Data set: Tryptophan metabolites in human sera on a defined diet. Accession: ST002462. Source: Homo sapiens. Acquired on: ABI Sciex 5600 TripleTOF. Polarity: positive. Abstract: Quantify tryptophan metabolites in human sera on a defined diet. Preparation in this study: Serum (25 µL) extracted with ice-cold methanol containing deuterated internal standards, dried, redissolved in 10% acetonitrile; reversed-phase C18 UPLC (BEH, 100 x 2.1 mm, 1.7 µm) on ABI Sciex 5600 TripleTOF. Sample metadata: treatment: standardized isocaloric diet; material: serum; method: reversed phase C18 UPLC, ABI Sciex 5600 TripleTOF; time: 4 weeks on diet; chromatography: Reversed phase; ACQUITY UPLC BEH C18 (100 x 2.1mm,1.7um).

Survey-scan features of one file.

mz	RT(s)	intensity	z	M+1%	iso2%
209.177	761	2.8e2	-	-	-
287.179	761	2.7e2	-	-	-
295.224	761	2.2e2	-	-	-
81.076	761	1.4e2	-	-	-
305.196	764	6.1e2	-	-	-
279.193	764	4.1e2	-	-	-
273.201	764	3.8e2	-	-	-
194.141	764	3.5e2	-	-	-
215.151	764	3.5e2	-	-	-
331.229	764	3.5e2	-	-	-
381.323	764	2.7e2	-	-	-
187.081	764	2.7e2	-	-	-
181.105	764	2.7e2	-	-	-
223.158	764	2.4e2	-	-	-
179.162	764	2.0e2	-	-	-
339.313	766	8.0e2	-	-	-
485.325	766	6.4e2	-	-	-
185.136	766	4.6e2	-	-	-
53.016	766	4.5e2	-	-	-
214.205	766	2.6e2	-	-	-
297.242	766	2.2e2	-	-	-
365.241	766	1.5e2	-	-	-
241.208	768	9.6e2	-	-	-
181.143	768	5.0e2	-	-	-
327.219	768	4.4e2	-	-	-
293.208	768	4.3e2	-	-	-
325.332	768	3.4e2	-	-	-
137.108	768	1.9e2	-	-	-
471.356	771	7.4e2	-	-	-
497.378	771	2.1e2	-	-	-
448.399	773	9.0e2	-	-	-
252.262	773	7.6e2	-	-	-
456.412	773	6.5e2	-	-	-
189.132	773	4.2e2	-	-	-
279.266	773	3.3e2	-	-	-
401.268	773	3.1e2	-	-	-
235.231	773	2.0e2	-	-	-
447.330	775	1.0e3	-	-	-
495.320	775	9.2e2	-	-	-
455.322	775	8.4e2	-	-	-
332.260	775	7.3e2	-	-	-
280.297	775	7.1e2	-	-	-
395.351	775	6.5e2	-	-	-
439.382	775	5.0e2	-	-	-
483.415	775	4.0e2	-	-	-
329.213	775	3.3e2	-	-	-
427.281	775	2.8e2	-	-	-
253.209	775	2.5e2	-	-	-
263.194	775	2.2e2	-	-	-
323.219	775	1.8e2	-	-	-
200.187	775	1.5e2	-	-	-
373.306	777	7.8e2	-	-	-
354.304	777	7.4e2	-	-	-
380.323	777	4.8e2	-	-	-
301.175	777	2.6e2	-	-	-
283.215	777	2.1e2	-	-	-
308.258	780	4.9e2	-	-	-
368.286	780	4.0e2	-	-	-
191.200	780	2.1e2	-	-	-
251.230	780	2.1e2	-	-	-
395.286	780	1.8e2	-	-	-
395.217	780	1.0e2	-	-	-
199.117	780	1.0e2	-	-	-
425.270	782	9.5e2	-	-	-
289.175	782	8.8e2	-	-	-
361.242	782	6.6e2	-	-	-
135.130	782	5.2e2	-	-	-
409.271	782	3.3e2	-	-	-
323.224	782	3.0e2	-	-	-
239.229	782	2.8e2	-	-	-
221.215	782	2.1e2	-	-	-
91.061	782	1.5e2	-	-	-
352.288	784	8.8e2	-	-	-
363.259	784	3.7e2	-	-	-
478.355	784	2.6e2	-	-	-
251.156	784	1.8e2	-	-	-
399.260	784	1.6e2	-	-	-
268.259	787	5.7e2	-	-	-
485.375	787	4.3e2	-	-	-
237.174	787	4.1e2	-	-	-
319.228	787	2.1e2	-	-	-
326.274	787	1.8e2	-	-	-
359.369	787	1.7e2	-	-	-
266.205	787	1.3e2	-	-	-
423.290	789	9.2e2	-	-	-
153.142	789	6.6e2	-	-	-
335.264	789	5.7e2	-	-	-
291.192	789	5.2e2	-	-	-
311.164	789	3.7e2	-	-	-
320.284	789	3.1e2	-	-	-
393.268	789	2.9e2	-	-	-
237.212	789	2.2e2	-	-	-
283.296	789	2.0e2	-	-	-
407.291	789	1.7e2	-	-	-
393.311	789	1.3e2	-	-	-
349.230	791	4.5e2	-	-	-
269.207	791	4.2e2	-	-	-
435.254	791	3.6e2	-	-	-
309.206	791	3.5e2	-	-	-
403.803	791	2.9e2	-	-	-
